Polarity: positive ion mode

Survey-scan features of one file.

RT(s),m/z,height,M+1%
1034,569.464,2.0e1,-
1034,607.410,1.9e1,-
1035,574.523,5.5e1,-
1035,510.497,4.4e1,-
1035,537.508,3.5e1,-
1035,558.506,3.3e1,-
1035,544.474,2.8e1,-
1035,628.572,5.3e1,-
1035,507.458,1.9e1,-
1036,273.167,5.2e1,-
1036,645.599,4.9e1,-
1036,443.327,4.9e1,-
1036,655.602,4.5e1,-
1036,698.652,3.9e1,-
1036,572.518,3.6e1,-
1036,355.281,3.5e1,-
1036,671.609,3.3e1,-
1036,498.490,3.0e1,-
1036,537.910,3.0e1,-
1036,760.762,2.4e1,-
1036,217.107,2.0e1,-
1036,468.439,1.8e1,-
1036,554.434,1.5e1,-
1036,574.528,5.7e1,-
1036,469.922,4.9e1,-
1036,600.551,4.9e1,-
1036,182.186,2.8e1,-
1036,607.442,2.6e1,-
1036,773.783,1.6e1,-
1037,647.606,4.9e1,-
1037,589.541,4.7e1,-
1037,522.490,4.5e1,-
1037,611.619,4.4e1,-
1037,700.674,4.3e1,-
1037,498.900,3.2e1,-
1037,681.718,2.6e1,-
1037,667.564,2.3e1,-
1037,786.763,1.8e1,-
1037,399.307,5.7e1,-
1037,679.686,4.5e1,-
1037,626.556,4.3e1,-
1037,546.499,4.1e1,-
1037,615.564,4.1e1,-
1037,575.410,3.1e1,-
1037,558.497,2.9e1,-
1037,523.507,2.9e1,-
1037,103.955,1.7e1,-
1038,508.486,4.5e1,41
1038,575.526,4.3e1,-
1038,629.559,4.0e1,-
1038,146.982,2.9e1,-
1038,693.702,2.7e1,-
1038,197.975,2.5e1,-
1038,750.517,2.2e1,-
1038,365.886,1.8e1,-
1038,452.413,1.7e1,-
1038,144.983,5.6e1,-
1038,522.498,4.7e1,-
1038,686.527,3.9e1,-
1038,626.656,3.1e1,-
1038,782.712,1.5e1,-
1039,716.687,5.1e1,-
1039,665.657,4.6e1,-
1039,587.528,2.9e1,-
1039,514.518,2.5e1,-
1039,525.520,2.3e1,-
1039,482.464,1.9e1,-
1039,541.436,1.8e1,-
1039,684.637,4.0e1,-
1039,645.594,3.6e1,-
1039,355.278,3.4e1,-
1039,703.670,3.1e1,-
1039,681.693,2.9e1,-
1039,506.473,2.7e1,-
1039,639.545,2.6e1,-
1039,500.510,1.8e1,-
1039,511.503,1.7e1,-
1039,668.729,1.4e1,-
1039,149.928,1.3e1,-
1040,570.588,4.3e1,-
1040,615.547,3.9e1,-
1040,533.484,3.2e1,-
1040,467.433,1.5e1,-
1040,517.450,1.2e1,-
1040,702.677,5.1e1,-
1040,586.526,4.0e1,-
1040,549.521,3.6e1,-
1040,215.126,3.6e1,-
1040,712.662,3.1e1,-
1040,556.583,2.9e1,-
1040,687.656,2.6e1,-
1040,504.448,1.5e1,-
1040,136.021,1.5e1,-
1040,427.309,1.2e1,-
1041,553.540,5.1e1,-
1041,661.620,4.4e1,-
1041,716.705,3.8e1,-
1041,173.079,1.9e1,-
1041,702.865,1.9e1,-
1041,186.150,1.8e1,-
1041,633.613,5.6e1,-
1041,670.618,4.7e1,-
1041,443.331,4.5e1,-
1041,823.548,2.9e1,-
1041,733.728,2.6e1,-
1042,706.700,5.1e1,-
1042,362.923,4.6e1,-
1042,673.642,3.1e1,-
1042,773.799,2.3e1,-
1042,301.158,1.6e1,-
1042,539.533,4.3e1,-
1042,700.654,4.2e1,-
1042,627.558,3.9e1,-
1042,657.596,3.7e1,-
1042,569.569,3.1e1,-
1042,326.875,2.6e1,-
1042,545.457,2.6e1,-
1042,484.483,2.1e1,-
1043,617.573,5.1e1,-
1043,573.511,3.9e1,-
1043,531.388,3.1e1,-
1043,605.895,2.9e1,-
1043,703.696,2.6e1,-
1043,802.791,2.1e1,-
1043,669.615,2.1e1,-
1043,457.320,1.6e1,-
1043,838.838,1.6e1,-
1043,605.573,5.6e1,-
1043,548.508,5.2e1,-
1043,645.608,4.8e1,-
1043,584.594,3.9e1,-
1043,537.906,2.8e1,-
1043,521.476,2.7e1,-
1043,146.979,2.3e1,-
1043,531.376,2.1e1,-
1043,391.289,1.7e1,-
1043,902.719,1.3e1,-
1044,524.511,5.6e1,-
1044,563.525,5.1e1,-
1044,643.590,4.0e1,-
1044,572.511,3.6e1,-
1044,682.624,3.4e1,-
1044,625.648,3.2e1,-
1044,559.492,3.0e1,-
1044,726.680,3.0e1,-
1044,560.510,5.1e1,-
1044,732.718,4.3e1,-
1044,455.306,3.5e1,-
1044,761.744,1.4e1,-
1044,880.806,1.3e1,-
1044,705.835,1.1e1,-
1045,661.634,4.6e1,-
1045,659.617,3.8e1,-
1045,493.446,1.8e1,-
1045,584.475,1.6e1,-
1045,735.729,1.4e1,-
1045,694.676,5.6e1,-
1045,413.262,5.0e1,-
1045,637.641,4.7e1,-
1045,651.655,4.3e1,-
1045,730.703,3.8e1,-
1045,740.686,2.3e1,-
1045,500.511,2.3e1,-
1045,511.499,2.3e1,-
1045,480.459,2.0e1,-
1046,362.920,4.9e1,-
1046,401.933,4.6e1,-
1046,663.655,4.4e1,-
1046,583.590,3.4e1,-
1046,598.511,2.6e1,-
1046,726.694,2.2e1,-
1046,492.443,1.9e1,-
1046,644.901,1.1e1,-
1046,603.554,5.4e1,-
1046,551.527,4.8e1,-
1046,567.554,4.3e1,-
1046,215.122,3.3e1,-
1046,666.827,1.6e1,-
1047,525.522,3.0e1,-
1047,687.649,2.8e1,-
1047,506.466,2.7e1,-
1047,217.108,2.2e1,-
1047,656.602,5.1e1,-
1047,567.563,4.9e1,-
1047,716.697,3.7e1,-
1047,696.644,3.5e1,-
1047,679.696,3.3e1,-
1047,701.661,2.8e1,-
1047,537.520,2.8e1,-
1047,736.785,1.2e1,-
1048,615.555,4.5e1,-
1048,533.478,3.1e1,-
1048,703.684,3.0e1,-
1048,509.486,2.2e1,-
1048,847.654,1.4e1,-
1048,571.600,1.3e1,-
1048,704.683,5.0e1,-
1048,575.527,4.3e1,-
1048,629.570,4.2e1,-
1048,601.529,3.6e1,-
